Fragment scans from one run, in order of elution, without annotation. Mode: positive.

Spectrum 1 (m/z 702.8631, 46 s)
90.978	33
122.926	6
124.924	11
158.966	41
226.927	6
226.955	100
362.932	22
430.922	6

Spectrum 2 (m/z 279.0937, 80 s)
149.023	29
156.123	5
219.057	100
279.094	86

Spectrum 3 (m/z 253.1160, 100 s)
89.060	5
165.076	6
165.101	100
166.085	31
253.118	43

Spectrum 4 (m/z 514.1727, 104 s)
181.018	4
186.008	12
240.055	100
241.063	38
242.070	7
285.054	10
427.164	9

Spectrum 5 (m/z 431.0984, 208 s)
86.097	10
175.018	6
183.035	11
185.015	5
199.028	7
201.045	6
214.029	15
226.078	8
232.039	10
268.041	8
281.085	13
283.100	100
284.035	10
327.090	11
355.085	47
373.096	16
409.824	4

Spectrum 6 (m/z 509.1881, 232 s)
88.039	19
90.055	5
120.081	100
124.039	4
162.092	89
170.046	5
185.057	27
187.071	7
190.087	29
203.067	23
205.083	16
218.176	5
231.063	29
238.086	6
302.097	5
305.113	10
320.112	6

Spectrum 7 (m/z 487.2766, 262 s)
69.070	4
86.097	100
199.146	6
227.141	10
261.147	13

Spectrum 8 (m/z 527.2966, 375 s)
141.067	100
283.129	4
325.178	10
527.301	20

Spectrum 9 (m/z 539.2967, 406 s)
104.991	5
141.066	100
159.124	5
339.192	13
539.298	12

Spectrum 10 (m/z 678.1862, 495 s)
95.086	6
107.107	6
185.156	6
267.886	11
299.261	100
305.902	69
306.909	61
323.912	24
361.928	53
379.939	17
537.491	8
553.331	6
586.145	13
636.849	6

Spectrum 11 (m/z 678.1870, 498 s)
81.070	4
95.086	8
120.968	4
151.867	4
268.891	9
289.904	5
299.259	100
305.900	49
306.907	52
319.917	7
323.910	36
324.917	19
348.915	6
361.925	45
362.933	5
379.936	16
530.114	6
537.489	15
586.140	14

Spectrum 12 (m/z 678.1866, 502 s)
95.085	6
109.101	4
267.883	5
268.890	5
289.904	5
299.258	100
305.899	47
306.907	44
319.915	6
323.910	36
324.917	13
361.925	42
362.932	4
379.935	12
435.960	6
537.485	6
548.122	4
586.146	9

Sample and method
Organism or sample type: Amycolatopsis japonicum
Mass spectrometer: Orbitrap ID-X
Study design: Spatial metabolomics of Amycolatopsis japonicum on agar plates interacting with different soil bacterial strains. The design compares a strain with a deletion of the EDDS biosynthesis gene with a strain of Sp44 as interaction partners, sampled at several positions on the plate.
Preparation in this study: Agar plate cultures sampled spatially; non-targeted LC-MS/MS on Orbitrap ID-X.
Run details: genotype: EDDS gene deletion mutant; setting: agar plate
Dataset: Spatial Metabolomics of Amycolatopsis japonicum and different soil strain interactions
